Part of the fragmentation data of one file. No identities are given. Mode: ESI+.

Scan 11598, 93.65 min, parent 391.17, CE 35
strong (>30%): 347.04 373.35 381.60 390.90
medium (5-30%): 232.82 255.14 256.24 263.84 287.06 306.02 316.96 319.04 330.92 332.70 334.25 352.33 367.81 372.21 374.31 375.93 385.92 386.84

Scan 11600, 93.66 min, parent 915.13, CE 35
strong (>30%): 460.40 575.50 688.53 689.50 695.15 753.72 791.32 803.55 829.17 841.74 852.40
medium (5-30%): 345.20 467.17 468.26 485.46 751.50 752.23 785.52 797.26 807.18 850.38 870.56

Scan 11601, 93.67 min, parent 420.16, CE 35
strong (>30%): 402.62
medium (5-30%): 274.36 274.97 283.21 293.09 345.43 363.00 401.55 410.77
weak (<5%): 126.86 148.90 330.99 346.28 360.93 364.06 378.96 396.01 396.89 403.38 411.39 412.00 419.79

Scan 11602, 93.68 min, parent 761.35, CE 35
strong (>30%): 512.23 583.45 694.95 703.35 717.20 718.46 741.66 743.31 743.99 745.26 748.66 753.47
medium (5-30%): 596.84 625.21 640.52 684.46 695.86 697.08 704.24 747.44 749.55 750.56

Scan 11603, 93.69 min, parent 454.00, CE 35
strong (>30%): 305.99 393.18 435.23 436.22
medium (5-30%): 277.82 292.70 327.34 333.62 334.62 338.37 346.24 361.12 362.57 363.81 365.32 385.92 386.67 390.21 394.36 408.01 411.46 444.53

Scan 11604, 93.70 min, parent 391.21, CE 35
strong (>30%): 330.72 333.14 347.06 371.01 373.22 374.26
medium (5-30%): 177.04 241.92 254.66 261.25 314.71 316.69 318.83 325.15 326.41 349.59 363.05 364.82 367.82 372.37 388.64 390.96

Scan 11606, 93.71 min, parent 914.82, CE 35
strong (>30%): 460.38 575.48 688.49 694.92 751.64 753.17 791.26 803.67 828.89
medium (5-30%): 345.34 353.23 467.48 468.29 485.28 695.73 785.19 822.53 837.10 841.64 846.12 852.04 869.93

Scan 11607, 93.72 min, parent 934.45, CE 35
strong (>30%): 517.44 632.51 633.51 723.47 724.13 745.48 772.48 780.36 810.63 848.39 860.63 861.73 869.90 870.76 871.71 890.66 918.32 919.29 922.54
medium (5-30%): 688.60 841.90 916.04

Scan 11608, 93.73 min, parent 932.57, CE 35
strong (>30%): 865.72 869.93 912.86 914.79 916.75 920.32
medium (5-30%): 688.35 759.28 768.25 803.65 823.86 841.20 846.81 856.58 859.11 864.13 864.97 868.43 912.18 916.06 917.62 921.05

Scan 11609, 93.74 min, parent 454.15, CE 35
strong (>30%): 261.98 276.15 306.01 318.03 390.02 435.34 436.45
medium (5-30%): 220.05 224.14 242.15 277.98 280.09 288.11 304.09 327.15 334.07 346.35 360.11 363.82 394.38 437.16 454.07

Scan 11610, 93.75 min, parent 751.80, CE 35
strong (>30%): 731.63
medium (5-30%): 354.15 467.14 468.24 475.32 485.30 486.41 565.82 622.36 662.62 665.99 732.77 733.68 739.56
weak (<5%): 422.08 440.32 476.34 566.53 661.71 734.51 737.54 741.94

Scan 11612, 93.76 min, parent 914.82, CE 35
strong (>30%): 575.41 688.55 694.95 753.05 791.37 803.49 805.84 806.83 828.81 851.92 852.54 870.04 897.48
medium (5-30%): 345.27 460.44 695.65 751.47 829.48 839.18 841.36 846.55 890.58

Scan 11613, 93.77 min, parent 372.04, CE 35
strong (>30%): 128.98 146.79 213.92 240.92 259.05 327.56 353.13 354.22 355.16
medium (5-30%): 184.90 229.28 258.14 297.43 302.07 310.24 313.59 315.44 318.24 329.20 356.15 362.52 363.43

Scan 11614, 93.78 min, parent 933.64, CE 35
strong (>30%): 575.43 632.48 723.52 745.66 772.43 804.36 810.30 847.89 870.29 890.40 915.53 916.35 917.54 918.46 921.10 921.89
medium (5-30%): 803.48 841.23 842.21 860.81 861.54 913.11

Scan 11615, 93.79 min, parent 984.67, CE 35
strong (>30%): 345.41 460.48 499.50 575.12 667.99 688.57 689.37 694.96 837.42 845.41 854.51 870.44 871.29 890.57 891.65 895.24 896.39 909.08 919.23 967.46 971.27 972.15

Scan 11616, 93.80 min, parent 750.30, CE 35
strong (>30%): 467.41 475.44 565.44 621.88 661.51 665.51 732.78 733.94 737.85 738.67
medium (5-30%): 353.05 355.19 371.45 422.17 440.46 457.31 468.39 485.32 575.43 730.25 734.69 735.66

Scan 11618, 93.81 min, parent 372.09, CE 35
strong (>30%): 146.71 297.68 353.53 354.39 362.47 371.97
medium (5-30%): 128.80 240.56 244.18 258.96 278.23 299.80 302.07 309.90 312.05 315.27 316.12 327.93 348.87 360.22 366.37 369.94

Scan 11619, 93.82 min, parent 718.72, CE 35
strong (>30%): 460.34 575.41 625.98 675.69 705.00 709.63
medium (5-30%): 353.36 422.14 450.42 467.46 468.37 485.24 576.53 577.59 596.52 597.47 652.06 654.43 698.53 700.63 702.16 702.87

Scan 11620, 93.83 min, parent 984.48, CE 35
strong (>30%): 688.42 753.84 870.74 890.75 901.06 909.13 967.19 972.83
medium (5-30%): 460.35 575.34 578.44 670.85 676.72 790.31 804.63 844.58 858.64 861.25 871.57 891.59 921.58 969.47

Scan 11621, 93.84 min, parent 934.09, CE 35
strong (>30%): 632.38 723.73 745.60 772.38 780.04 780.72 810.56 847.96 860.51 861.82 870.12 871.19 890.62 917.90 918.81
medium (5-30%): 353.07 724.55 806.23 844.73 855.63 861.20 921.74

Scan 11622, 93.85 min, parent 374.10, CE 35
strong (>30%): 300.23 355.39
medium (5-30%): 215.42 216.10 234.11 246.88 301.65 312.12 313.02 314.37 315.18 316.04 317.29 318.10 329.62 330.28 350.91 356.30 359.63 362.08 365.66 373.95

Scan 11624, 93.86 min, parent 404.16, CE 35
strong (>30%): 261.84 262.76 270.04 271.90 282.24 287.04 288.10 313.90 330.08 340.34 344.14 359.11 380.81 385.18 386.17 387.16
medium (5-30%): 245.14 253.94 316.12 376.18 388.09 390.21

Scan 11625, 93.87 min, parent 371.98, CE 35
strong (>30%): 128.97 214.01 259.00 353.22 354.22 355.16
medium (5-30%): 146.79 212.88 240.54 261.13 283.61 297.23 298.14 299.27 300.31 309.20 311.08 327.40 357.77 363.11 370.39 371.82

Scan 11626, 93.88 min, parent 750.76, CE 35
strong (>30%): 468.28 475.50 485.28 565.61 665.67 730.07 733.09 734.34 738.63
medium (5-30%): 353.12 354.28 355.30 423.31 440.30 450.32 467.53 588.50 622.02 661.49 686.20 732.44 741.68

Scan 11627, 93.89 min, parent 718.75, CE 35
strong (>30%): 467.37 575.45 626.14 675.44 700.45 705.57 709.74
medium (5-30%): 353.19 422.19 440.28 450.35 460.37 468.31 484.52 485.41 576.46 654.81 701.47 702.45 703.44 704.73 707.00

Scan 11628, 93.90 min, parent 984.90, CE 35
strong (>30%): 688.48 695.46 742.94 804.68 817.85 818.94 855.67 861.30 863.42 870.37 890.63 892.78 900.93 915.13 917.52 940.66 966.79 967.99 969.13
medium (5-30%): 529.28 755.32 846.39

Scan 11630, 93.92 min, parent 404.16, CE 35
strong (>30%): 262.65 288.10 385.37 386.25
medium (5-30%): 222.13 244.43 271.64 284.07 286.25 287.07 313.11 314.90 329.40 330.62 347.17 347.88 358.73 359.96 363.90 387.17 388.41 403.91

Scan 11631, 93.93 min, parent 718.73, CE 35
strong (>30%): 460.49 575.47 626.00 709.66
medium (5-30%): 258.00 297.29 345.31 353.14 440.07 450.01 467.39 468.35 485.38 576.50 577.68 655.28 698.62 700.24 701.05 702.94 704.30 705.50

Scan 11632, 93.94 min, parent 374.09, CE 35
strong (>30%): 215.87 247.03 263.34 286.14 300.19 303.82 311.26 313.88 317.47 318.31 328.10 329.81 332.80 355.59 356.27 364.97 367.51 373.84
medium (5-30%): 211.72 250.17 330.95 345.42

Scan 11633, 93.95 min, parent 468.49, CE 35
strong (>30%): 320.03 408.10
medium (5-30%): 241.84 301.91 449.99
weak (<5%): 173.96 187.76 191.82 229.90 233.73 318.10 323.92 335.79 389.95 450.90

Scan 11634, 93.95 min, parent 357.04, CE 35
strong (>30%): 269.07 286.40 287.00 338.28
medium (5-30%): 198.91 226.14 229.87 267.14 282.23 284.54 285.19 296.31 300.03 300.94 312.52 313.27 314.73 329.31 330.95 339.20 340.86 348.46

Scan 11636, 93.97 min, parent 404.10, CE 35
strong (>30%): 262.78 288.01 343.24 359.17 385.10 386.10 392.10
medium (5-30%): 203.95 245.14 255.01 261.87 267.11 282.16 286.05 318.34 329.87 330.95 340.02 347.12 360.16 361.10 394.84

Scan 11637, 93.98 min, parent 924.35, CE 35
strong (>30%): 575.38 688.39 689.45 708.83 765.69 800.80 838.57
medium (5-30%): 345.36 353.15 460.32 695.32 709.82 803.48 812.34 832.65 850.60 859.27 861.57 864.41 908.84 909.62 912.52

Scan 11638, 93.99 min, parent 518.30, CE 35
strong (>30%): 458.07 462.12 499.89
medium (5-30%): 311.99 402.05 428.11 453.93 475.32 475.96
weak (<5%): 322.48 336.12 353.92 375.90 410.04 442.20 447.07 460.38 471.78 501.06 507.30 508.88 510.17

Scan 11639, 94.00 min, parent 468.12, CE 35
strong (>30%): 320.06 408.17
medium (5-30%): 301.98 319.41 449.47 450.20
weak (<5%): 173.83 187.89 215.92 233.90 242.04 294.24 321.71 324.01 377.90 380.38 390.19 423.56 424.63 425.87 426.83 452.48

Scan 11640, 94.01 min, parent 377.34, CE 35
strong (>30%): 229.10 259.25 264.67 317.09 318.71 359.31 368.14
medium (5-30%): 162.85 218.98 231.32 236.76 290.17 301.16 320.12 321.10 332.97 341.25 348.97 353.33 358.62 369.01 377.03

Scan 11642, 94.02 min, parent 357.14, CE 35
strong (>30%): 269.11 286.93
medium (5-30%): 193.07 199.02 209.63 220.00 221.03 241.01 267.00 268.22 270.81 284.94 285.90 297.05 312.94 315.14 330.22 339.15 339.95 341.00 347.19
weak (<5%): 287.81

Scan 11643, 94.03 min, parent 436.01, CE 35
strong (>30%): 288.30 368.78 371.69 375.10 377.00 417.41 418.27 426.74
medium (5-30%): 156.01 223.91 304.13 323.30 325.70 342.03 346.12 354.18 363.57 375.99 389.90 391.10 395.08 407.84

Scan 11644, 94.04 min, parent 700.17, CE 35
strong (>30%): 575.39 629.50 688.55
medium (5-30%): 446.97 456.09 460.39 485.44 540.17 576.43 583.10 583.84 584.70 623.70 638.74 655.45 681.55 682.53 684.67 685.42 686.50 687.78 689.78

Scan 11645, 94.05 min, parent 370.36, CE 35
strong (>30%): 328.05 352.25 370.31
medium (5-30%): 197.30 211.87 227.93 243.06 246.97 261.45 278.11 282.14 295.38 298.02 299.01 299.88 300.78 310.18 325.48 326.14 342.26 346.82 353.18

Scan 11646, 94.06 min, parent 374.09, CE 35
strong (>30%): 215.89 233.83 300.00 301.52 329.88 355.48 356.26
medium (5-30%): 186.96 189.76 247.03 257.95 286.15 298.32 303.75 309.74 312.33 314.23 316.21 317.95 330.59 345.31 364.86

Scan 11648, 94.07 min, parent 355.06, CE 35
strong (>30%): 266.99 285.00
medium (5-30%): 269.05 336.29 337.36 339.25
weak (<5%): 118.81 218.99 310.66 355.06

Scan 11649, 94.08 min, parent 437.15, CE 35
strong (>30%): 303.11
weak (<5%): 259.07 325.00 377.28 418.37 419.33

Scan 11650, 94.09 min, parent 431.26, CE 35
strong (>30%): 319.00 320.94 360.71 367.25 413.03
medium (5-30%): 208.94 211.02 212.93 224.97 226.97 238.98 311.24 343.14 358.38 359.74 366.60 371.13 384.52 385.16 387.06 389.29 402.88

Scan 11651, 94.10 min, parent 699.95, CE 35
strong (>30%): 575.44 629.44
medium (5-30%): 446.99 455.55 460.48 485.33 540.00 576.46 583.69 586.99 619.31 635.81 681.10 681.77 683.85 684.91 685.91 686.88 687.82 688.60 689.35 690.62

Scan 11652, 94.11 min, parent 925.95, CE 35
strong (>30%): 688.58 689.53 695.28 764.55 796.55 851.70 863.31 913.59
medium (5-30%): 460.24 468.35 556.33 575.47 647.76 690.58 750.80 754.31 802.29 806.66 839.56 859.19 907.81 914.30

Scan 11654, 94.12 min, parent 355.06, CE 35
strong (>30%): 284.94
medium (5-30%): 266.92 269.05 336.17 337.06 354.98
weak (<5%): 118.96 219.09 313.42 339.11

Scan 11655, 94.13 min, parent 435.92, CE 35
strong (>30%): 345.79 417.35
medium (5-30%): 219.03 250.27 259.12 262.13 288.03 323.77 331.95 355.17 361.19 361.80 367.75 368.68 372.51 375.26 377.28 393.84 407.48 418.32 423.77 427.52

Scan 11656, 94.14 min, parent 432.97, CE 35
strong (>30%): 320.96 322.94 414.26 415.11
medium (5-30%): 208.77 210.88 232.53 241.12 274.01 291.79 304.14 326.41 344.14 362.22 368.29 368.97 371.20 372.38 387.26 388.44 389.45 418.49

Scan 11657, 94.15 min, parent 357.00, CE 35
strong (>30%): 269.05 285.12 286.40 287.05 338.26 339.16
medium (5-30%): 119.05 198.04 199.07 235.10 242.24 267.89 271.00 283.06 296.15 296.94 298.37 313.18 329.12 332.76 347.22 357.10

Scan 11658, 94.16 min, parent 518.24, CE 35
strong (>30%): 454.07 458.18 462.09 500.02
medium (5-30%): 312.03 402.23 428.27 475.37 476.02
weak (<5%): 172.93 322.45 336.19 353.86 397.98 410.16 446.78 455.78 474.58 506.61

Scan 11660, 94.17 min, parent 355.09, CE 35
strong (>30%): 284.93
medium (5-30%): 266.99 268.89 336.31 337.28 339.26
weak (<5%): 118.84 219.12 283.18 310.80 354.90

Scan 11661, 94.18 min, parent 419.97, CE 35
strong (>30%): 274.78 283.00 401.26 402.23 402.98
medium (5-30%): 126.77 148.92 284.07 293.11 301.15 330.06 359.27 360.18 361.09 362.39 363.19 376.09 377.12 377.89 379.09 396.66 411.26

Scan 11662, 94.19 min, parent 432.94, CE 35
strong (>30%): 320.95 323.01 368.29 414.15 415.43
medium (5-30%): 208.99 210.88 238.97 244.00 267.04 274.14 289.85 291.19 291.97 316.03 319.08 357.30 358.01 362.16 369.13 372.12 374.41

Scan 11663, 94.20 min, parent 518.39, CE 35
strong (>30%): 454.07 462.15 500.09
medium (5-30%): 375.78 458.17 475.78
weak (<5%): 250.03 312.09 336.03 354.02 397.94 402.06 428.23 456.12 471.76 501.07 502.87 509.10

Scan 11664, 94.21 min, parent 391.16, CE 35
strong (>30%): 318.85 335.03 372.46 373.28 374.16 376.51 390.94
medium (5-30%): 175.80 266.55 286.46 306.16 321.12 323.55 331.16 332.43 333.27 346.06 346.94 347.89 348.80 349.94 368.04

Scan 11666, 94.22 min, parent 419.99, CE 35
strong (>30%): 274.86 360.13 363.16 401.63 402.36 403.03
medium (5-30%): 126.88 148.93 217.95 274.23 276.00 283.00 293.00 345.68 346.33 347.14 361.09 365.53 376.09 379.02 396.32 420.06

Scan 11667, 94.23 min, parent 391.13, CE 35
strong (>30%): 316.53 347.04 372.58 373.36 390.87
medium (5-30%): 149.06 206.13 260.84 263.10 265.18 275.06 277.22 297.45 309.33 310.68 330.35 331.14 333.39 348.21 352.37 363.52 371.04

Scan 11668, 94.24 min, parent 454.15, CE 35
strong (>30%): 262.09 280.01 288.03 305.98 318.25 345.99 390.16
medium (5-30%): 187.89 212.05 219.95 230.01 242.00 260.08 276.11 278.07 304.17 327.12 330.25 360.20 378.26 435.53 436.51

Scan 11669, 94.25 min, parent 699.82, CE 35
strong (>30%): 455.61 575.43 629.36 688.69
medium (5-30%): 344.90 446.87 460.44 540.05 576.46 583.58 619.36 620.29 626.37 627.05 631.22 635.87 640.52 681.39 683.56 684.72 687.89 690.83

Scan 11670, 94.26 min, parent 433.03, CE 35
strong (>30%): 320.96 323.02 414.32 415.21
medium (5-30%): 208.95 210.95 217.97 291.86 315.56 319.01 361.71 368.27 369.41 372.31 376.62 416.85
weak (<5%): 272.44 357.48 366.08 418.06 424.26 432.95

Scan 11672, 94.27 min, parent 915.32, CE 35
strong (>30%): 460.35 575.48 688.60 694.90 753.31 791.33 803.66 804.53 852.58 870.29
medium (5-30%): 345.35 468.35 695.54 753.99 785.28 797.57 828.95 841.21 842.27 851.86 897.08 903.16

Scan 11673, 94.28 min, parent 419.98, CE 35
strong (>30%): 274.57 283.16 401.32 402.23 402.99
medium (5-30%): 126.83 148.99 276.08 291.92 292.87 344.17 347.18 352.22 359.38 360.07 361.17 363.13 364.01 396.47 405.91 411.36 419.59
